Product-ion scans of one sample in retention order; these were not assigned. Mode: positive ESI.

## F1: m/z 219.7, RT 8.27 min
mzs = { 131.0,113.0,149.0,189.1,109.1,162.0,98.0,123.1,111.1,186.9,132.0,106.0,167.0,93.1,171.0,134.9,95.1,99.0 };
intensities = { 1.00,0.63,0.44,0.29,0.28,0.28,0.27,0.27,0.26,0.26,0.26,0.25,0.25,0.25,0.25,0.23,0.21,0.21 };

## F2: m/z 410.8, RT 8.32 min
mzs = { 343.2,339.2,184.1,295.2,361.2,322.2,357.2,344.2,123.1,272.2,335.2,381.8,259.7,340.2,295.1,178.1,151.0,267.2 };
intensities = { 1.00,0.59,0.38,0.31,0.30,0.25,0.25,0.21,0.20,0.20,0.19,0.19,0.19,0.19,0.18,0.18,0.17,0.17 };

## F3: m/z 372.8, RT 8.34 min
mzs = { 303.2,285.2,96.1,152.0,251.1,286.5,95.1,160.1,179.1,267.2,324.9,313.2,141.1,254.1,262.7,341.3,104.5,306.2 };
intensities = { 1.00,0.60,0.46,0.45,0.45,0.45,0.44,0.42,0.42,0.41,0.41,0.40,0.37,0.37,0.37,0.37,0.36,0.35 };

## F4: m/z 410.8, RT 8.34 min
mzs = { 343.2,344.2,313.2,362.2,301.1,274.6,133.0,409.2,267.2,237.1,250.7,361.2,245.2,282.6,320.9,371.2,123.1,361.2 };
intensities = { 1.00,0.60,0.44,0.36,0.34,0.33,0.31,0.30,0.29,0.28,0.28,0.27,0.26,0.26,0.26,0.26,0.26,0.25 };

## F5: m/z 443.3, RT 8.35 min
mzs = { 341.2,359.3,323.2,342.2,360.3,325.2,324.2,344.9,131.0,159.0,369.2,377.3,177.0,295.2,359.2,217.5,300.9,372.1 };
intensities = { 1.00,0.85,0.59,0.50,0.25,0.12,0.11,0.11,0.08,0.08,0.08,0.08,0.08,0.07,0.07,0.07,0.07,0.07 };

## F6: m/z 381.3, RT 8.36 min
mzs = { 131.0,342.2,341.2,223.1,323.2,324.2,360.3,99.0,295.1,112.0,112.5,150.0,347.2,114.0,359.2,113.0,168.0,225.1 };
intensities = { 1.00,0.47,0.43,0.38,0.31,0.29,0.28,0.26,0.26,0.25,0.25,0.24,0.24,0.22,0.22,0.22,0.21,0.21 };

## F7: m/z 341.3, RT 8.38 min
mzs = { 109.1,111.1,341.3,233.0,137.1,136.0,331.2,339.2,123.1,188.2,341.2,95.1,290.9,323.2,341.1,135.0,97.1,195.1 };
intensities = { 1.00,0.80,0.71,0.60,0.48,0.46,0.45,0.44,0.43,0.40,0.37,0.33,0.32,0.32,0.29,0.25,0.21,0.15 };

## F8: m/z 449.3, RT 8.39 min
mzs = { 381.3,331.2,360.8,223.1,288.9,449.3,261.1,330.2,244.9,250.1,329.3,153.1,191.1,383.3,323.2,91.0,345.2,408.3 };
intensities = { 1.00,0.30,0.25,0.25,0.24,0.21,0.20,0.19,0.18,0.18,0.17,0.16,0.16,0.16,0.16,0.15,0.15,0.15 };

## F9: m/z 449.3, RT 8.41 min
mzs = { 381.3,329.2,363.3,253.7,374.6,227.6,226.7,337.9,359.3,121.1,321.2,425.3,447.3,341.2,179.0,419.3,389.3,449.4 };
intensities = { 1.00,0.84,0.63,0.55,0.53,0.51,0.43,0.43,0.41,0.41,0.40,0.40,0.40,0.38,0.38,0.37,0.36,0.35 };

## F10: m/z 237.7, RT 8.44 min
mzs = { 131.0,113.0,183.0,101.0,201.7,179.1,193.1,149.0,183.6,96.1,99.0,125.1,164.9,173.9,167.0,181.2,190.0,152.2 };
intensities = { 1.00,0.56,0.40,0.39,0.35,0.33,0.32,0.31,0.29,0.29,0.27,0.25,0.25,0.25,0.20,0.20,0.19,0.17 };

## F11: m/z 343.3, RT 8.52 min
mzs = { 184.1,264.3,135.1,135.1,185.1,186.1,265.3,109.1,311.7,230.9,339.2,125.0,341.3,343.2,181.1,282.3,341.2,137.4 };
intensities = { 1.00,0.85,0.26,0.21,0.21,0.20,0.20,0.19,0.19,0.18,0.18,0.16,0.15,0.15,0.13,0.13,0.10,0.04 };

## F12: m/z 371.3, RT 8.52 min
mzs = { 362.3,362.8,181.0,199.0,371.3,253.1,363.3,261.1,262.7,314.2,366.0,129.5,267.2,138.5,248.1,252.6,363.8,318.5 };
intensities = { 1.00,0.71,0.56,0.48,0.47,0.34,0.30,0.28,0.27,0.27,0.27,0.26,0.26,0.26,0.26,0.26,0.26,0.25 };

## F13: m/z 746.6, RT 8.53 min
mzs = { 184.1,605.6,385.3,603.5,185.1,604.5,695.5,726.6,725.6,147.0,575.5,732.6,320.9,164.0,560.4,666.5,169.4,212.1 };
intensities = { 1.00,0.20,0.14,0.11,0.10,0.10,0.09,0.09,0.09,0.08,0.08,0.07,0.07,0.07,0.07,0.07,0.07,0.07 };

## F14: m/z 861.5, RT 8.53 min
mzs = { 725.6,726.6,728.5,666.5,667.5,147.0,603.5,722.6,754.5,198.1,670.5,571.5,184.1,104.1,755.6,450.3,603.6,728.6 };
intensities = { 1.00,0.61,0.38,0.35,0.34,0.30,0.28,0.26,0.25,0.25,0.25,0.23,0.23,0.22,0.22,0.21,0.21,0.21 };

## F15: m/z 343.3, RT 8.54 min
mzs = { 264.3,265.3,184.1,185.1,209.2,304.9,279.9,227.1,226.9,285.3,240.2,273.1,332.2,303.2,206.9,250.1,225.1,236.9 };
intensities = { 1.00,0.79,0.78,0.43,0.33,0.29,0.26,0.24,0.23,0.23,0.22,0.22,0.20,0.20,0.19,0.19,0.18,0.18 };

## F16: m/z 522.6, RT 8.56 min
mzs = { 522.6,227.3,334.9,326.9,372.2,240.0,234.6,240.2,349.7,371.8,258.1,149.1,310.6,371.4,322.2,235.5,261.6,380.3 };
intensities = { 1.00,0.13,0.12,0.11,0.11,0.10,0.10,0.10,0.10,0.10,0.10,0.09,0.09,0.09,0.09,0.09,0.09,0.09 };

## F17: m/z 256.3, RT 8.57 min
mzs = { 198.9,252.9,161.0,171.1,216.9,98.1,217.9,173.1,235.9 };
intensities = { 1.00,0.53,0.50,0.48,0.48,0.41,0.39,0.13,0.13 };

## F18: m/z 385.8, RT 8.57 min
mzs = { 311.2,293.2,295.2,331.2,162.9,312.2,272.2,369.2,240.8,372.3,372.8,251.5,329.2,294.2,147.0,227.1,241.7,311.2 };
intensities = { 1.00,0.50,0.45,0.37,0.35,0.33,0.26,0.25,0.25,0.25,0.24,0.23,0.23,0.22,0.22,0.22,0.22,0.22 };

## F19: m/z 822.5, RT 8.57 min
mzs = { 184.1,754.5,755.6,756.6,820.6,479.3,725.5,696.5,504.3,380.3,227.0,666.6,695.5,542.5,784.6,666.5,782.6,164.0 };
intensities = { 1.00,0.66,0.33,0.21,0.20,0.19,0.17,0.16,0.15,0.14,0.13,0.13,0.13,0.12,0.12,0.12,0.12,0.11 };

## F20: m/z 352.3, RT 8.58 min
mzs = { 184.1,264.3,265.3,185.1,125.0,256.3,222.2,117.0,140.9,266.3,143.0,95.1,121.1,137.1,97.1,186.1,267.0,109.1 };
intensities = { 1.00,0.76,0.23,0.16,0.10,0.04,0.04,0.03,0.03,0.03,0.03,0.03,0.03,0.03,0.03,0.03,0.03,0.03 };

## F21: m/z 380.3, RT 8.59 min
mzs = { 371.3,372.8,329.0,251.7,265.9,185.1,129.0,293.1,295.2,338.9,378.2,334.9,380.3,295.2,195.1,243.9,248.9,279.4 };
intensities = { 1.00,0.87,0.81,0.77,0.70,0.67,0.63,0.59,0.58,0.58,0.57,0.51,0.51,0.49,0.47,0.41,0.27,0.14 };

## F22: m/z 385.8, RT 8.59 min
mzs = { 311.2,313.2,293.2,372.8,331.2,163.0,329.2,295.2,242.1,383.3,276.2,239.6,147.0,247.6,280.0,312.2,104.1,333.2 };
intensities = { 1.00,0.57,0.53,0.42,0.41,0.36,0.35,0.28,0.27,0.26,0.25,0.23,0.23,0.22,0.22,0.22,0.22,0.22 };

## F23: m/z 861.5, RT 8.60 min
mzs = { 725.6,726.6,796.6,667.5,666.5,727.6,728.6,249.2,728.5,408.8,725.7,794.6,184.1,727.7,104.1,734.8,135.0,227.0 };
intensities = { 1.00,0.79,0.36,0.34,0.30,0.24,0.23,0.23,0.22,0.20,0.20,0.19,0.19,0.18,0.17,0.17,0.16,0.16 };

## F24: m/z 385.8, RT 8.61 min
mzs = { 331.2,293.2,311.2,125.0,363.3,329.2,313.2,321.2,295.2,374.3,380.3,183.6,368.4,294.2,372.8,181.0,354.2,246.2 };
intensities = { 1.00,0.89,0.75,0.69,0.63,0.57,0.55,0.45,0.42,0.39,0.32,0.31,0.31,0.30,0.29,0.28,0.28,0.27 };

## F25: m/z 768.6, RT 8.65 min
mzs = { 184.1,725.6,766.6,754.5,768.6,755.6,620.8,703.6,201.0,735.6,665.5,755.6,756.5,757.5,341.3,669.8,743.6,551.5 };
intensities = { 1.00,0.55,0.55,0.54,0.47,0.32,0.25,0.23,0.22,0.22,0.21,0.21,0.20,0.20,0.19,0.19,0.18,0.18 };

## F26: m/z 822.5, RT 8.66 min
mzs = { 754.5,755.5,184.1,695.5,756.6,726.6,667.5,143.1,725.6,696.5,463.2,309.1,294.9,640.9,185.1,662.7,762.6,371.2 };
intensities = { 1.00,0.53,0.42,0.29,0.22,0.18,0.15,0.13,0.13,0.12,0.11,0.10,0.10,0.10,0.10,0.10,0.10,0.10 };

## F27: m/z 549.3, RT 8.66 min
mzs = { 549.3,225.1,207.1,185.1,167.1,491.3,378.2,151.1,181.1,489.3,437.2,511.4,184.1,377.2,262.9,379.2,226.1,371.3 };
intensities = { 1.00,0.49,0.39,0.31,0.24,0.24,0.23,0.22,0.22,0.22,0.21,0.21,0.20,0.20,0.19,0.18,0.18,0.18 };

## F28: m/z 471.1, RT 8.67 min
mzs = { 172.1,116.1,128.1,109.1,292.1,372.1,201.0,424.1,173.1,130.0,268.0,304.9,389.0,358.2,471.3,280.9,286.0,414.3 };
intensities = { 1.00,0.37,0.19,0.18,0.17,0.17,0.16,0.16,0.16,0.15,0.14,0.13,0.13,0.13,0.13,0.12,0.12,0.12 };

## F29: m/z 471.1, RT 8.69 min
mzs = { 172.1,116.1,462.2,471.3,375.7,469.5,350.2,471.1,117.1,130.0,252.6,317.8,128.1,147.0,398.8,439.2,200.9,184.1 };
intensities = { 1.00,0.63,0.28,0.25,0.22,0.22,0.22,0.22,0.21,0.20,0.20,0.19,0.19,0.19,0.17,0.17,0.17,0.17 };

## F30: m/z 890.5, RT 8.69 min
mzs = { 754.5,755.6,725.6,666.5,104.1,822.6,730.5,732.2,696.5,491.4,763.2,535.3,630.6,821.6,822.6,756.5,819.5,745.5 };
intensities = { 1.00,0.60,0.45,0.28,0.25,0.21,0.21,0.21,0.20,0.19,0.19,0.19,0.19,0.19,0.18,0.18,0.18,0.17 };

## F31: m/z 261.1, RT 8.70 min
mzs = { 261.1,248.1,247.1,218.9,246.1,236.9 };
intensities = { 1.00,0.55,0.53,0.45,0.37,0.26 };

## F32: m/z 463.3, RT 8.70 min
mzs = { 463.3,351.2,272.1,339.2,157.0,407.3,335.2,274.9,147.0,225.0,407.3,139.0,260.1,149.1,461.4,256.2,353.2,447.2 };
intensities = { 1.00,0.32,0.27,0.26,0.25,0.25,0.25,0.24,0.24,0.22,0.22,0.21,0.20,0.19,0.19,0.18,0.18,0.18 };

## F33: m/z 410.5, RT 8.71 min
mzs = { 410.5,339.2,181.0,141.0,362.3,184.1,321.2,238.1,305.2,222.0,270.3,404.2,107.1,123.0,242.3,162.9,348.2,248.1 };
intensities = { 1.00,0.41,0.29,0.22,0.22,0.20,0.17,0.15,0.15,0.15,0.15,0.15,0.14,0.13,0.13,0.13,0.13,0.12 };

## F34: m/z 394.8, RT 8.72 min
mzs = { 371.8,372.3,393.2,362.8,313.2,331.2,278.7,162.9,254.2,364.3,309.3,231.0,371.5,363.3,235.1,234.7,353.3,181.0 };
intensities = { 1.00,0.87,0.43,0.38,0.35,0.34,0.33,0.31,0.31,0.30,0.29,0.29,0.29,0.28,0.28,0.26,0.26,0.25 };

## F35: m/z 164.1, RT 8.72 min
mzs = { 134.1,164.1,135.1,136.1,119.1,149.1,120.1,133.7,148.1,133.1,148.1 };
intensities = { 1.00,0.82,0.67,0.48,0.34,0.32,0.31,0.23,0.16,0.11,0.09 };

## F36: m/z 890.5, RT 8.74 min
mzs = { 754.5,755.5,820.6,808.6,822.6,695.5,711.8,374.3,795.2,690.9,680.7,825.7,417.2,756.5,726.6,838.4,849.8,887.6 };
intensities = { 1.00,0.69,0.30,0.29,0.21,0.21,0.21,0.20,0.19,0.19,0.17,0.17,0.17,0.16,0.16,0.15,0.15,0.15 };

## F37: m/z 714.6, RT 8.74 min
mzs = { 184.1,577.5,704.6,703.6,298.2,712.5,185.1,472.9,179.1,399.3,358.3,586.4,704.1,344.9,366.1,576.5,441.9,667.5 };
intensities = { 1.00,0.51,0.39,0.37,0.30,0.29,0.26,0.24,0.23,0.23,0.23,0.22,0.22,0.21,0.21,0.21,0.20,0.20 };

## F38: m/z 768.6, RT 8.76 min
mzs = { 768.6,184.1,766.6,754.5,430.9,725.6,726.6,625.5,362.9,579.3,134.0,339.0,624.6,668.8,165.0,227.0,626.5,668.5 };
intensities = { 1.00,0.60,0.52,0.50,0.49,0.46,0.44,0.32,0.26,0.26,0.25,0.22,0.22,0.22,0.20,0.20,0.20,0.20 };

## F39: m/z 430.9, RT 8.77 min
mzs = { 227.0,159.0,385.7,413.2,158.6,293.2,311.2,354.2,313.2,429.3,181.0,428.8,258.0,398.8,326.6,369.2,429.0,321.2 };
intensities = { 1.00,0.47,0.39,0.38,0.36,0.34,0.33,0.33,0.31,0.31,0.30,0.30,0.29,0.28,0.27,0.27,0.27,0.27 };

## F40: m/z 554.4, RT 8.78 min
mzs = { 554.4,159.0,310.0,249.2,453.8,329.2,281.0,551.4,313.2,227.9,420.9,295.1,425.8,141.0,239.1,308.9,177.1,184.1 };
intensities = { 1.00,0.43,0.41,0.38,0.38,0.37,0.36,0.36,0.36,0.33,0.33,0.31,0.31,0.31,0.30,0.30,0.29,0.29 };

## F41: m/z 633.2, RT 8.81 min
mzs = { 633.2,227.0,267.1,283.2,159.0,633.4,531.9,633.0,194.1,266.2,294.9,228.0,329.2,429.2,410.5,457.8,193.1,288.1 };
intensities = { 1.00,0.88,0.48,0.46,0.31,0.30,0.27,0.27,0.26,0.26,0.25,0.23,0.23,0.22,0.22,0.21,0.21,0.21 };

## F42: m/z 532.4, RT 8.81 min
mzs = { 532.4,262.9,184.1,226.9,330.9,240.9,398.9,371.8,380.3,380.8,433.5,347.9,385.8,224.9,243.9,443.3,530.4,271.0 };
intensities = { 1.00,0.42,0.26,0.24,0.24,0.23,0.23,0.22,0.22,0.21,0.20,0.19,0.19,0.18,0.18,0.17,0.16,0.15 };

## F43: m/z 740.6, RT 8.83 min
mzs = { 725.6,184.1,726.6,732.6,603.5,604.5,667.5,727.6,740.5,738.5,727.6,571.5,430.9,708.5,734.6,611.1,695.5,640.0 };
intensities = { 1.00,0.86,0.68,0.52,0.45,0.43,0.41,0.41,0.36,0.33,0.32,0.29,0.28,0.27,0.24,0.24,0.24,0.24 };

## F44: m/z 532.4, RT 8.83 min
mzs = { 532.4,329.2,371.3,340.9,381.3,363.1,380.8,389.3,465.2,381.7,420.9,490.2,371.8,391.8,303.2,371.4,380.3,387.3 };
intensities = { 1.00,0.78,0.54,0.49,0.45,0.44,0.41,0.38,0.38,0.37,0.35,0.35,0.35,0.35,0.34,0.34,0.34,0.33 };

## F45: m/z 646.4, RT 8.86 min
mzs = { 644.4,646.4,586.4,359.2,320.1,330.9,372.3,584.4,341.2,323.2,438.9,130.1,262.1,304.9,280.2,291.9,646.5,589.4 };
intensities = { 1.00,0.96,0.36,0.31,0.27,0.25,0.24,0.21,0.21,0.17,0.16,0.15,0.14,0.13,0.13,0.13,0.13,0.12 };

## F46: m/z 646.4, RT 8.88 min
mzs = { 646.4,644.4,223.1,347.2,589.4,227.0,646.5,165.1,235.2,568.4,479.3,320.2,536.3,323.2,322.9,584.4,159.1,279.1 };
intensities = { 1.00,0.69,0.44,0.39,0.37,0.34,0.33,0.33,0.32,0.32,0.31,0.30,0.30,0.28,0.28,0.28,0.27,0.27 };

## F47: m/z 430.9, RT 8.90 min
mzs = { 159.0,293.2,301.7,240.0,364.8,401.2,240.9,137.0,163.0,337.2,261.1,160.0,239.1,311.3,371.2,226.9,294.2,109.1 };
intensities = { 1.00,0.63,0.43,0.42,0.40,0.40,0.39,0.38,0.38,0.37,0.35,0.34,0.34,0.33,0.33,0.32,0.32,0.30 };

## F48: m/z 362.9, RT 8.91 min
mzs = { 159.0,363.3,227.0,257.3,161.0,300.9,345.3,325.9,313.2,361.1,181.0,91.0,201.0,341.2,363.2,162.9,177.1,361.2 };
intensities = { 1.00,0.70,0.66,0.66,0.51,0.44,0.40,0.39,0.38,0.38,0.35,0.34,0.34,0.32,0.32,0.30,0.30,0.28 };

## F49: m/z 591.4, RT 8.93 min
mzs = { 591.4,429.8,327.2,346.9,390.9,546.9,588.4,236.9,589.4,321.9,136.1,329.2,406.8,477.3,201.0,330.9,196.1,479.2 };
intensities = { 1.00,0.73,0.71,0.68,0.68,0.68,0.68,0.64,0.64,0.62,0.60,0.60,0.59,0.58,0.56,0.56,0.55,0.55 };

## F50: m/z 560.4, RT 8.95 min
mzs = { 560.4,500.4,388.2,305.2,330.9,239.1,298.9,349.0,259.6,424.3,308.9,503.4,558.4,301.2,120.1,312.9,255.1,382.8 };
intensities = { 1.00,0.62,0.31,0.26,0.20,0.15,0.15,0.15,0.14,0.14,0.14,0.14,0.14,0.13,0.13,0.13,0.13,0.13 };

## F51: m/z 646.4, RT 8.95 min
mzs = { 646.4,201.0,223.1,534.3,644.4,298.2,586.4,441.0,349.3,228.0,308.9,193.1,587.4,477.3,272.1,279.2,280.2,262.1 };
intensities = { 1.00,0.33,0.32,0.30,0.20,0.19,0.18,0.18,0.17,0.17,0.16,0.15,0.15,0.15,0.15,0.14,0.14,0.14 };

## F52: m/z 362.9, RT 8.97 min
mzs = { 159.0,91.0,363.3,342.3,363.2,281.0,227.0,361.3,139.0,363.2,227.0,325.1,360.3,300.9,341.2,282.9,159.3 };
intensities = { 1.00,0.31,0.29,0.18,0.17,0.16,0.15,0.15,0.15,0.13,0.13,0.13,0.12,0.12,0.12,0.06,0.04 };

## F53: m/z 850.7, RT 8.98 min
mzs = { 184.1,850.7,780.6,782.6,564.5,783.6,781.6,475.4,808.0,850.6,305.2,185.1,234.1,424.9,600.5,522.6,577.3,802.4 };
intensities = { 1.00,0.31,0.17,0.16,0.14,0.13,0.12,0.11,0.11,0.11,0.11,0.10,0.10,0.10,0.10,0.10,0.10,0.10 };

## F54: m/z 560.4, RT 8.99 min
mzs = { 560.4,448.3,500.4,254.1,303.2,236.1,252.1,501.4,227.0,283.3,308.9,498.4,330.9,388.2,450.3,318.1,558.4,558.4 };
intensities = { 1.00,0.23,0.18,0.17,0.17,0.15,0.14,0.12,0.12,0.11,0.11,0.11,0.10,0.10,0.10,0.09,0.09,0.09 };

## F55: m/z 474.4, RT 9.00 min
mzs = { 305.1,474.4,362.2,363.2,361.2,250.1,135.0,147.0,413.3,171.1,135.0,301.1,365.2,407.3,153.1,200.9,137.1,249.1 };
intensities = { 1.00,0.69,0.51,0.49,0.43,0.32,0.29,0.29,0.29,0.27,0.25,0.23,0.21,0.21,0.20,0.19,0.19,0.18 };

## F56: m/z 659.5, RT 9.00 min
mzs = { 659.5,599.4,577.5,465.3,581.2,493.3,317.9,602.4,578.5,317.2,388.9,172.1,409.2,355.2,386.2,413.3,466.4,97.1 };
intensities = { 1.00,0.91,0.50,0.50,0.45,0.40,0.39,0.39,0.37,0.37,0.37,0.36,0.36,0.35,0.35,0.35,0.35,0.35 };

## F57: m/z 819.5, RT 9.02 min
mzs = { 429.2,430.2,754.5,184.1,431.2,227.0,432.2,695.5,752.6,429.2,634.6,413.3,612.8,434.9,164.0,349.3,759.6,185.1 };
intensities = { 1.00,0.26,0.18,0.14,0.14,0.10,0.05,0.04,0.04,0.04,0.04,0.03,0.03,0.03,0.03,0.03,0.03,0.03 };

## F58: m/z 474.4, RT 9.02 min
mzs = { 474.4,362.2,413.3,414.3,301.1,305.1,161.0,361.2,259.0,217.0,135.0,293.9,147.0,365.2,417.3,306.0,137.1,174.1 };
intensities = { 1.00,0.65,0.54,0.51,0.49,0.26,0.25,0.20,0.20,0.18,0.17,0.17,0.16,0.16,0.16,0.15,0.14,0.14 };

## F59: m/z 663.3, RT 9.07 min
mzs = { 621.3,661.5,643.3,227.0,565.2,660.3,663.3,661.3,622.3,644.3,309.2,566.3,209.1,315.0,295.0,279.1,502.3,159.0 };
intensities = { 1.00,0.86,0.82,0.68,0.64,0.64,0.50,0.48,0.46,0.46,0.45,0.45,0.42,0.41,0.39,0.39,0.39,0.38 };

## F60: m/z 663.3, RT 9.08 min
mzs = { 643.3,660.4,621.3,566.3,565.2,216.9,247.2,622.3,663.3,624.3,490.8,321.0,338.2,525.7,336.9,352.2,645.3,663.5 };
intensities = { 1.00,0.77,0.63,0.43,0.33,0.32,0.31,0.31,0.31,0.30,0.28,0.27,0.27,0.26,0.24,0.24,0.24,0.23 };

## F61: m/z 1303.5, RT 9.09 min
mzs = { 1303.6,725.6,683.2,686.5,1089.8,682.4,680.4,850.6,754.5,685.2,1056.6,1200.1,685.5,700.2,1303.7,227.0,108.3,1290.4 };
intensities = { 1.00,0.75,0.66,0.64,0.60,0.57,0.56,0.56,0.54,0.46,0.46,0.45,0.43,0.42,0.41,0.39,0.37,0.36 };

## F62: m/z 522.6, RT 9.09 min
mzs = { 522.6,123.1,230.9,270.3,177.1,322.9,181.1,227.0,181.0,321.5,459.3,522.7,235.1,391.3,507.3,396.1,522.8,322.9 };
intensities = { 1.00,0.06,0.05,0.04,0.04,0.03,0.03,0.03,0.03,0.03,0.03,0.03,0.03,0.03,0.03,0.03,0.03,0.03 };

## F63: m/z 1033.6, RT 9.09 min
mzs = { 413.3,643.3,644.3,414.3,411.3,411.2,789.9,755.6,754.6,645.3,573.4,874.1,226.9,415.3,572.4,184.1,418.0,695.4 };
intensities = { 1.00,0.75,0.64,0.39,0.31,0.27,0.26,0.24,0.23,0.23,0.23,0.22,0.22,0.22,0.21,0.20,0.20,0.20 };

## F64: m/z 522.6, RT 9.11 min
mzs = { 522.6,520.5,131.2,365.4,520.3,252.9,471.4,186.1,345.0,410.8,202.0,522.2,322.9,522.7,240.9,271.3,360.3,473.8 };
intensities = { 1.00,0.04,0.03,0.03,0.03,0.03,0.03,0.03,0.03,0.03,0.03,0.03,0.03,0.03,0.03,0.03,0.03,0.02 };

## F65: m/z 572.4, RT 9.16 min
mzs = { 572.4,460.3,512.3,267.1,478.9,308.3,572.3,209.1,248.1,533.2,462.3,461.3,512.4,570.4,159.0,202.1,127.8,425.2 };
intensities = { 1.00,0.30,0.22,0.21,0.17,0.17,0.17,0.15,0.15,0.15,0.15,0.15,0.15,0.15,0.14,0.14,0.14,0.14 };

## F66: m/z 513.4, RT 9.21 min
mzs = { 513.4,493.6,227.0,400.8,513.8,456.3,159.0,184.1,375.2,134.1,120.1,256.2,402.9,174.9,208.1,398.9,201.0,382.8 };
intensities = { 1.00,0.06,0.06,0.06,0.05,0.05,0.05,0.05,0.05,0.05,0.05,0.05,0.05,0.05,0.04,0.04,0.04,0.04 };

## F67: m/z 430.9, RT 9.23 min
mzs = { 159.0,431.2,123.0,91.0,278.9,373.3,359.3,379.3,429.4,343.2,401.2,157.0,311.3,227.0,123.7,160.0,429.3,123.1 };
intensities = { 1.00,0.22,0.20,0.18,0.18,0.18,0.17,0.17,0.16,0.14,0.14,0.13,0.12,0.12,0.11,0.11,0.10,0.07 };

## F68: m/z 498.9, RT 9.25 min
mzs = { 159.0,227.0,91.0,341.2,368.9,181.0,496.9,162.9,362.9,390.9,235.1,297.0,241.1,413.3,441.3,496.6,497.3,228.0 };
intensities = { 1.00,0.59,0.26,0.26,0.25,0.24,0.21,0.21,0.18,0.18,0.18,0.17,0.16,0.16,0.16,0.16,0.16,0.15 };

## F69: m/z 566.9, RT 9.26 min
mzs = { 227.0,159.0,347.2,107.1,177.1,91.0,141.0,227.4,497.3,129.1,390.8,219.2,226.5,229.0,240.9,165.1,563.9,307.2 };
intensities = { 1.00,0.33,0.16,0.15,0.14,0.14,0.13,0.13,0.13,0.13,0.12,0.12,0.12,0.12,0.11,0.11,0.11,0.10 };

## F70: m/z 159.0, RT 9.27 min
mzs = { 146.1,118.1,144.1,145.1,138.9,94.2,94.1 };
intensities = { 1.00,0.43,0.39,0.38,0.35,0.21,0.11 };

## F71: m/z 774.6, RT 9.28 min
mzs = { 184.1,772.5,164.0,185.1,772.6,729.5,774.7,182.0,730.5,227.0,774.5,136.1,174.9,632.5,735.5,348.2,437.2,362.9 };
intensities = { 1.00,0.19,0.13,0.11,0.09,0.09,0.08,0.06,0.05,0.04,0.04,0.04,0.04,0.04,0.03,0.03,0.03,0.03 };

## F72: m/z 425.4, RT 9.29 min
mzs = { 425.4,220.9,106.1,423.2,288.9,343.8,385.2,243.9,160.0,425.4,425.3,123.0,240.9,197.1,423.0,293.1,425.3,417.8 };
intensities = { 1.00,0.12,0.10,0.10,0.09,0.09,0.09,0.08,0.08,0.08,0.07,0.07,0.07,0.07,0.07,0.07,0.07,0.06 };

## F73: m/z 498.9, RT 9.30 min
mzs = { 159.0,227.0,364.9,255.3,431.2,230.9,496.3,253.1,466.3,189.2,229.0,300.9,285.0,228.0,496.5,205.1,431.8,282.9 };
intensities = { 1.00,0.24,0.17,0.16,0.15,0.14,0.13,0.13,0.13,0.12,0.11,0.11,0.11,0.10,0.09,0.09,0.09,0.07 };

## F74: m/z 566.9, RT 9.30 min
mzs = { 227.0,159.0,201.0,414.9,227.0,465.2,154.1,229.0,161.0,240.9,498.3,255.1,293.1,160.0,390.9,429.4,322.9,564.6 };
intensities = { 1.00,0.74,0.20,0.19,0.19,0.17,0.17,0.16,0.15,0.15,0.15,0.15,0.15,0.15,0.14,0.14,0.14,0.13 };

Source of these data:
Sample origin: Homo sapiens
MS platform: maXis
Material: sputum
Method: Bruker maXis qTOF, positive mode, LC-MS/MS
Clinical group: cystic fibrosis
Extract: ethyl acetate then methanol
Project: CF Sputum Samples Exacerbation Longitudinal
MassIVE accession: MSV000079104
